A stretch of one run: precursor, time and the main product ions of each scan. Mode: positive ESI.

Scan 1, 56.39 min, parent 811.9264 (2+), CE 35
mass	666.211	666.930	680.220	680.926	723.200	728.466	737.156	737.969	788.805	789.509	793.795	794.524	802.529	1066.528	1067.486	1164.489	1165.577	1166.525	1222.523	1223.581
Int.	5.5	8.8	16.7	33.3	12.6	5.7	100.0	18.8	16.9	6.4	4.4	6.1	4.1	4.4	4.2	5.7	9.0	11.0	4.2	5.4

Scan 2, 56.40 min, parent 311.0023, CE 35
mass	202.999	204.031	205.046	209.058	210.151	245.071	246.194	247.069	248.212	267.845	268.961	282.130	283.016
Int.	6.2	6.2	10.0	5.8	5.5	26.7	13.2	53.8	10.5	12.7	34.7	10.3	100.0

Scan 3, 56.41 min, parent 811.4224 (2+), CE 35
mass	666.257	680.274	680.974	722.908	736.909	788.497	793.674	802.117	1066.460	1164.427	1165.522	1166.518	1222.522
Int.	10.9	38.9	12.7	12.2	100.0	18.8	8.2	4.6	6.9	7.6	16.3	4.9	6.4

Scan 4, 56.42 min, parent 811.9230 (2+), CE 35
mass	666.104	666.921	680.202	680.817	681.492	723.130	728.200	736.753	737.473	788.794	794.123	794.983	1066.518	1067.491	1164.423	1165.466	1166.487	1222.505	1223.660
Int.	5.1	12.1	26.0	36.9	11.5	18.8	4.1	47.3	100.0	22.0	14.4	4.9	5.7	4.4	5.4	10.7	16.7	5.5	6.1

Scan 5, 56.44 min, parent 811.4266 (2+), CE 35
mass	666.423	680.218	680.999	722.814	723.465	728.031	736.757	737.489	788.523	793.362	794.103	801.951	1065.502	1066.528	1164.474	1165.525	1166.519	1222.502
Int.	14.6	52.2	17.8	12.7	6.1	6.3	100.0	36.5	27.9	6.5	8.5	4.3	4.6	7.7	8.2	19.4	6.3	7.8

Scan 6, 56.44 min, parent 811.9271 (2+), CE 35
mass	666.133	667.006	679.973	680.718	681.439	722.621	723.529	728.612	737.117	737.939	788.820	789.591	794.144	802.702	1067.497	1165.491	1166.419	1167.446	1223.521
Int.	7.4	7.4	10.1	42.4	9.1	4.2	13.6	4.0	100.0	23.1	18.7	8.7	10.4	6.6	4.9	8.6	15.2	4.9	5.7

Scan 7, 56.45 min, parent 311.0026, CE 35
mass	177.920	203.049	204.070	205.094	209.196	210.112	245.089	246.083	247.074	248.059	267.909	268.896	282.280	283.023
Int.	5.0	6.9	7.2	14.9	5.1	6.6	31.1	9.8	56.5	7.6	12.2	37.7	17.1	100.0

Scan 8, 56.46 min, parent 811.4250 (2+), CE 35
mass	666.268	680.246	680.986	722.997	727.991	736.767	737.469	788.460	793.256	793.929	802.087	995.511	1065.395	1066.395	1164.404	1165.440	1166.470	1222.553
Int.	14.2	49.5	18.2	15.3	5.1	100.0	34.2	23.8	6.4	8.1	4.6	4.1	4.4	6.1	8.7	17.6	6.5	8.1

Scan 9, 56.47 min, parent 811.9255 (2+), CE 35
mass	666.586	679.887	680.698	681.402	723.244	736.763	737.499	788.837	789.580	794.116	802.486	1066.446	1067.371	1164.586	1165.570	1166.500	1222.592	1223.605
Int.	15.5	7.1	47.5	10.5	12.3	41.3	100.0	23.1	6.1	13.1	4.4	5.0	5.7	5.3	10.5	16.0	4.5	8.4

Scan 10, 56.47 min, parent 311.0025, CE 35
mass	202.992	203.955	205.044	209.097	210.193	245.002	246.085	247.082	248.133	267.958	268.939	282.189	283.069
Int.	8.0	7.8	14.9	6.3	6.4	33.6	10.2	70.0	11.5	11.8	29.2	16.5	100.0

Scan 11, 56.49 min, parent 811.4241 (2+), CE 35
mass	666.223	680.372	681.437	722.829	736.921	737.911	788.534	793.637	1066.456	1164.477	1165.489	1222.565
Int.	10.1	42.7	4.1	12.7	100.0	6.0	19.9	6.9	4.9	4.8	14.3	4.9

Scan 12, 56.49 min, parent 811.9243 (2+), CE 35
mass	666.841	680.167	680.937	722.690	723.568	728.459	736.674	737.339	737.958	788.756	789.486	794.176	802.434	1066.473	1067.432	1164.408	1165.503	1166.438	1222.444	1223.552
Int.	17.1	26.9	54.7	9.3	15.1	9.4	39.1	100.0	24.6	22.9	9.6	12.4	4.7	6.9	7.3	5.4	14.1	15.5	6.3	8.2

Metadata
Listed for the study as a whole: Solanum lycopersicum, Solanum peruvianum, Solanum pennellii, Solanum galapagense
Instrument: LTQ-FT (Thermo Fisher Scientific)
Sample: cultivar: LA1777; tissue: fruit; organism: Solanum habrochaites
Data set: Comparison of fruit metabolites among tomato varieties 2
